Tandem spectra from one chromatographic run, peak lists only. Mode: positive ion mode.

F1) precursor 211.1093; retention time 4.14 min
**strong (above 30% of base peak)** 105.040 149.069
**medium (5-30%)** 77.044 95.055 106.044
**weak (below 5%)** 150.072

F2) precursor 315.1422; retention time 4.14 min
**strong (above 30% of base peak)** 105.040 149.069
**medium (5-30%)** 107.056 133.073 150.072

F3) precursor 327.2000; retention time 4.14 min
**strong (above 30% of base peak)** 145.074 221.130 239.143
**medium (5-30%)** 95.092 105.042 123.088 133.071 133.109 135.052 135.085 149.069 149.103 197.023 211.087 215.038 221.097 222.134 253.100 257.153 265.159 285.080 325.220

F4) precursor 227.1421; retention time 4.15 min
**strong (above 30% of base peak)** 105.040 149.069
**medium (5-30%)** 79.060 81.076 93.075 95.054 95.092 97.069 105.077 107.053 107.092 117.078 119.091 121.072 121.110 123.087 135.125 145.110 150.073 163.122 215.034
**weak (below 5%)** 131.093

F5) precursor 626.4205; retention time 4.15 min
**strong (above 30% of base peak)** 623.070 624.071
**medium (5-30%)** 89.066 105.041 124.090 133.094 149.072 151.049 277.132 309.180 337.125 435.116 479.021 541.038 622.062
**weak (below 5%)** 177.124 267.071 299.076 434.111 542.040 559.049 624.383

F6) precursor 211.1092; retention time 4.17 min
**strong (above 30% of base peak)** 105.040 149.069
**medium (5-30%)** 95.055 106.043
**weak (below 5%)** 77.044 150.072

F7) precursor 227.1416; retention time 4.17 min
**strong (above 30% of base peak)** 105.040 149.069
**medium (5-30%)** 77.042 91.060 93.076 95.055 95.091 97.070 105.079 107.057 119.057 119.094 123.088 133.109 135.124 145.110 150.073 151.120 163.085 163.123 215.034
**weak (below 5%)** 79.057

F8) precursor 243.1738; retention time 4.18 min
**strong (above 30% of base peak)** 133.109 173.143
**medium (5-30%)** 81.076 91.060 93.075 95.090 99.050 105.047 105.077 107.092 109.074 119.090 121.109 123.124 131.093 134.113 139.120 147.127 158.117 191.154
**weak (below 5%)** 109.108 135.088

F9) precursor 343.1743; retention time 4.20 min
**strong (above 30% of base peak)** 105.040 163.086
**medium (5-30%)** 106.044 164.090 181.060
**weak (below 5%)** 91.061 145.076 149.072 215.035 285.082

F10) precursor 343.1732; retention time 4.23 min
**strong (above 30% of base peak)** 105.039 145.073 163.085
**medium (5-30%)** 106.044 117.077 146.076 149.067 164.088 181.058
**weak (below 5%)** 155.115 215.035 247.096 265.113

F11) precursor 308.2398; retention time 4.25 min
**strong (above 30% of base peak)** 290.228 308.239
**medium (5-30%)** 105.040 107.092 109.107 122.066 123.088 125.104 133.105 136.084 145.109 179.143 197.020 262.228 291.230
**weak (below 5%)** 105.076 149.068 149.104 159.131 165.102 189.138 192.150

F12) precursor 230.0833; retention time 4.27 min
**strong (above 30% of base peak)** 105.040 149.068
**medium (5-30%)** 77.044 95.055 106.042 150.070 179.013 197.022 215.034
**weak (below 5%)** 95.090 100.120 161.001 216.042

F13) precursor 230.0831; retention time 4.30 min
**strong (above 30% of base peak)** 105.039 149.068
**medium (5-30%)** 95.054 106.044 147.118 150.073 179.013 197.023 215.035
**weak (below 5%)** 77.044 79.057 107.091 109.109 119.007 123.124 160.999

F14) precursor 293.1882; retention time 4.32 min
**strong (above 30% of base peak)** 197.022 215.033 293.189
**medium (5-30%)** 81.075 97.070 105.039 105.076 107.093 121.107 123.086 125.068 127.116 133.106 135.126 145.108 149.100 151.122 163.123 179.010 209.130 237.101 275.226

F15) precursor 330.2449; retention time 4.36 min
**strong (above 30% of base peak)** 149.067
**medium (5-30%)** 105.039 125.067 150.072 209.129
**weak (below 5%)** 163.121 181.132

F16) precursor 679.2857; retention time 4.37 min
**strong (above 30% of base peak)** 337.122 365.155
**medium (5-30%)** 335.198 338.124 366.159
**weak (below 5%)** 367.161

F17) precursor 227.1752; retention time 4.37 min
**strong (above 30% of base peak)** 105.039 149.067
**medium (5-30%)** 91.058 95.054 95.089 106.043 107.091 121.108 123.086 133.110 145.104 150.073 151.117 179.013 197.021 215.037
**weak (below 5%)** 81.072 97.070 149.106

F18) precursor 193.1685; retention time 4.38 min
**strong (above 30% of base peak)** 105.075 107.091 133.107 135.124 136.082
**medium (5-30%)** 79.059 91.059 93.075 94.070 105.048 107.055 108.095 109.070 109.106 119.091 120.100 135.051 136.127 137.103 145.110 147.125 175.158

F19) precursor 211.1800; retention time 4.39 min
**strong (above 30% of base peak)** 105.040 149.068
**medium (5-30%)** 77.043 93.075 95.054 99.050 106.043 107.091 133.108 135.124 209.212
**weak (below 5%)** 91.060 105.075 119.092 150.071 152.139

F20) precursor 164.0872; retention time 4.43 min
**strong (above 30% of base peak)** 95.054 105.040
**medium (5-30%)** 77.043 106.045

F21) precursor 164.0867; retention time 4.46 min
**strong (above 30% of base peak)** 95.054 105.040
**medium (5-30%)** 77.043 106.044

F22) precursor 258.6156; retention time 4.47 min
**strong (above 30% of base peak)** 105.039 163.083 215.033
**medium (5-30%)** 106.041 160.999 164.087 179.010 197.021
**weak (below 5%)** 95.054 216.036

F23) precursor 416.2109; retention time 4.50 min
**strong (above 30% of base peak)** 149.067
**medium (5-30%)** 99.050 105.039 150.070
**weak (below 5%)** 89.065 145.056 193.094 233.114 414.356

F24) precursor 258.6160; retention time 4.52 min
**strong (above 30% of base peak)** 105.039 163.083 197.021 215.033
**medium (5-30%)** 106.043 160.999 179.010
**weak (below 5%)** 95.054 164.087 198.025 211.038 216.037 229.049 233.046

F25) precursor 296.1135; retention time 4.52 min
**strong (above 30% of base peak)** 105.039 163.084 215.034
**medium (5-30%)** 77.043 95.055 107.091 149.067 151.080 160.999 179.009 197.022 198.027
**weak (below 5%)** 106.040 109.067 125.103 145.107 153.097 175.121 216.035 233.045 277.240 278.228

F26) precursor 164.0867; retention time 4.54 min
**strong (above 30% of base peak)** 105.040
**medium (5-30%)** 77.043 95.054 106.043

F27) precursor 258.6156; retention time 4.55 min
**strong (above 30% of base peak)** 105.039 163.083 197.022 215.033
**medium (5-30%)** 106.043 160.999 164.087 179.010 216.037
**weak (below 5%)** 77.043 95.054 198.025 211.038 229.050 233.044

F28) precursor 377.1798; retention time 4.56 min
**strong (above 30% of base peak)** 105.039 215.033 258.114
**medium (5-30%)** 179.010 191.069 197.022 209.079 295.100 313.111
**weak (below 5%)** 160.999 163.083 216.036 259.116 314.114

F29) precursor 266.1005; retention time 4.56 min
**strong (above 30% of base peak)** 105.039 150.992 169.002 209.036
**medium (5-30%)** 77.041 95.054 106.043 130.985 132.979 148.997 151.993 163.084 187.015 191.024 200.995 212.994 231.009 253.027
**weak (below 5%)** 146.979 164.991 182.984 207.041

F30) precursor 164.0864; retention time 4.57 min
**strong (above 30% of base peak)** 95.054 105.040
**medium (5-30%)** 77.043 106.043

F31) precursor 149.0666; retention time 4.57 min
**strong (above 30% of base peak)** 105.039
**medium (5-30%)** 77.043 95.054 106.043 149.067
**weak (below 5%)** 96.059

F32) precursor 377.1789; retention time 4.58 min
**strong (above 30% of base peak)** 105.039 197.021 215.032 258.114
**medium (5-30%)** 160.999 179.009 191.068 197.093 209.078 216.037 255.066 295.099 313.111
**weak (below 5%)** 163.083 166.064 177.075 206.098 233.044 259.116 277.089 296.103 314.114

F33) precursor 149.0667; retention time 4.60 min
**strong (above 30% of base peak)** 95.053 105.039
**medium (5-30%)** 77.043 106.047 149.066

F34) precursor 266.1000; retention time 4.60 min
**strong (above 30% of base peak)** 105.039 150.991 169.003 209.036 212.994 253.028
**medium (5-30%)** 95.053 126.992 130.983 132.978 134.997 137.007 148.995 163.083 170.007 191.026 194.984 200.991 205.025 207.039 210.039 231.005

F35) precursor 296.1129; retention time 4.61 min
**strong (above 30% of base peak)** 105.039 149.066 163.083 197.022 215.032
**medium (5-30%)** 91.056 95.089 106.040 107.089 133.105 135.085 150.068 160.996 175.123 179.010 191.117 209.074 216.036
**weak (below 5%)** 106.082 125.066

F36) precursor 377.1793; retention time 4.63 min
**strong (above 30% of base peak)** 197.021 215.033 258.114 295.099
**medium (5-30%)** 105.039 145.077 160.999 179.010 191.068 197.093 206.098 209.078 216.036 255.066 259.117 277.089 296.102 313.110
**weak (below 5%)** 154.083 173.057 233.044 314.114

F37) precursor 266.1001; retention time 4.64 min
**strong (above 30% of base peak)** 105.038 150.991 169.003 209.036 212.995 253.029
**medium (5-30%)** 106.041 130.985 134.998 148.996 151.995 164.971 191.024 194.984 205.026 207.041 231.004 235.016
**weak (below 5%)** 95.054 146.982 163.083 170.009

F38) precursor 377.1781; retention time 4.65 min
**strong (above 30% of base peak)** 197.021 215.032 258.113 295.098 313.109
**medium (5-30%)** 105.038 145.076 160.998 179.009 191.067 197.092 206.097 209.078 216.035 233.043 259.115 277.086 296.101
**weak (below 5%)** 154.083 173.056 255.065 314.113

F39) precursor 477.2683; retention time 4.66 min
**strong (above 30% of base peak)** 163.083 239.138
**medium (5-30%)** 105.038 117.096 164.086
**weak (below 5%)** 240.142

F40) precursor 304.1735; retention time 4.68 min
**strong (above 30% of base peak)** 105.037 197.020 215.031 247.094 269.116 287.126
**medium (5-30%)** 149.066 160.997 179.008 191.065 209.078 213.088 217.083 229.084 231.100 233.041 243.098 248.098 251.108 271.131 288.133 295.097

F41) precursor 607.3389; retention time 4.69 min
**strong (above 30% of base peak)** 369.210 387.221
**medium (5-30%)** 247.095 261.120 269.118 287.127 351.196 365.150 366.155 370.213 388.224 607.337
**weak (below 5%)** 367.155 389.221

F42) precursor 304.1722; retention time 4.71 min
**strong (above 30% of base peak)** 105.039 197.018 215.030 247.095 269.116 287.129
**medium (5-30%)** 81.074 106.042 160.998 165.138 179.007 191.068 211.074 217.080 229.085 231.100 233.043 251.104 261.111 270.120 271.130 295.097

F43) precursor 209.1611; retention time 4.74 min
**strong (above 30% of base peak)** 105.038 149.065
**medium (5-30%)** 77.043 95.054
**weak (below 5%)** 106.042

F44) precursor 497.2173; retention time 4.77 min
**strong (above 30% of base peak)** 261.119
**medium (5-30%)** 259.103 262.123 377.171 437.193 497.217
**weak (below 5%)** 117.075 175.118 260.105 317.147

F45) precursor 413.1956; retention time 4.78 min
**strong (above 30% of base peak)** 149.065
**medium (5-30%)** 105.037 113.063 150.068 159.071
**weak (below 5%)** 89.063 115.043 131.091 175.118 193.093 215.031 235.141 247.127

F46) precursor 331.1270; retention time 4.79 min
**strong (above 30% of base peak)** 105.037 149.065
**medium (5-30%)** 150.068 331.127
**weak (below 5%)** 215.029

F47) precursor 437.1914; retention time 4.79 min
**strong (above 30% of base peak)** 435.178
**medium (5-30%)** 175.117 235.141 377.170 437.187
**weak (below 5%)** 317.148

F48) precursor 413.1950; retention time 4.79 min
**strong (above 30% of base peak)** 149.065
**medium (5-30%)** 105.038 113.065 117.075 131.089 133.105 150.067 157.108 159.072 175.117 197.020 215.031 235.142 259.103 261.117 295.096 296.111
**weak (below 5%)** 89.064 95.051 106.042 119.089 125.100

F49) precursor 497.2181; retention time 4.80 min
**strong (above 30% of base peak)** 259.103 261.119
**medium (5-30%)** 260.107 262.121 437.192 497.218
**weak (below 5%)** 175.119 377.171

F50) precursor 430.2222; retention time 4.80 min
**strong (above 30% of base peak)** 125.100 149.065 175.117 189.118 227.134 235.141 245.148
**medium (5-30%)** 97.105 105.038 107.090 119.091 133.104 150.069 157.106 171.108 197.018 215.031 236.144 261.121 313.107 397.234 415.247

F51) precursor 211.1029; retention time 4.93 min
**strong (above 30% of base peak)** 105.037 149.064
**medium (5-30%)** 77.042 95.053 106.040 150.067

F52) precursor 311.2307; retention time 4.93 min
**strong (above 30% of base peak)** 105.036 149.063
**medium (5-30%)** 81.072 95.051 97.104 105.073 107.089 109.104 119.090 125.099 139.114 145.107 149.099 163.117 193.129 197.018 215.030 293.219 294.224 309.213
**weak (below 5%)** 121.105 131.088

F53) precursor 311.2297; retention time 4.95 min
**strong (above 30% of base peak)** 105.037 149.064
**medium (5-30%)** 93.072 95.053 95.088 105.074 107.089 109.069 111.084 121.104 139.116 145.106 151.117 155.112 179.008 197.019 215.028 235.093 293.217
**weak (below 5%)** 97.067 109.104 131.090

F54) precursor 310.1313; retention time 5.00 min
**strong (above 30% of base peak)** 116.020 166.960
**medium (5-30%)** 71.016 100.024 118.035 184.971 205.129
**weak (below 5%)** 168.956

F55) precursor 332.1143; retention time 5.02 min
**strong (above 30% of base peak)** 140.017 149.063
**medium (5-30%)** 105.036 150.067 177.034 332.115

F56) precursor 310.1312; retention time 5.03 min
**strong (above 30% of base peak)** 116.019 166.960
**medium (5-30%)** 71.016 100.024 118.035 184.971
**weak (below 5%)** 167.964 168.957

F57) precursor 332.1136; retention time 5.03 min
**strong (above 30% of base peak)** 105.037 149.063
**medium (5-30%)** 140.017 150.067 177.033
**weak (below 5%)** 215.028 332.112

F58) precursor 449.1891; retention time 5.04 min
**strong (above 30% of base peak)** 449.189
**medium (5-30%)** 333.102
**weak (below 5%)** 105.038 123.083 149.062 150.070 163.080 191.108 193.124 197.020 215.029 233.086 247.095 249.147 257.112 261.116 285.073 327.151 334.104 369.202 446.273 447.280

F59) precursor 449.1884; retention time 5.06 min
**strong (above 30% of base peak)** 449.189
**medium (5-30%)** 333.102 334.103
**weak (below 5%)** 105.035 149.063 163.080 215.026 233.083 447.245 447.279

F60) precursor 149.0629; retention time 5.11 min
**strong (above 30% of base peak)** 95.051 105.038
**medium (5-30%)** 77.040 106.041 149.062

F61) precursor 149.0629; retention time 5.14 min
**strong (above 30% of base peak)** 95.052 105.037
**medium (5-30%)** 77.041 106.043 149.063

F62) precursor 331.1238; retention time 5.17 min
**strong (above 30% of base peak)** 105.036 121.031 149.063 165.058
**medium (5-30%)** 113.062 122.035 150.067 166.061

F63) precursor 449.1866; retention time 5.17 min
**strong (above 30% of base peak)** 149.062 229.073 449.187
**medium (5-30%)** 105.035 149.024 163.080 327.147 447.282
**weak (below 5%)** 133.106 150.067 179.007 197.015 215.029 230.076 233.082 243.103 267.061 285.068 328.155 447.171 447.212 447.241

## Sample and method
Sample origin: Homo sapiens
MS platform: maXis
Preparation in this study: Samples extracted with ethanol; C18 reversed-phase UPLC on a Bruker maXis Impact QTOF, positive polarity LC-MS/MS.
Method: C18 RP-UPLC maXis Impact positive mode
Material: oral cavity swab
Clinical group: healthy late preterm infant
Keywords: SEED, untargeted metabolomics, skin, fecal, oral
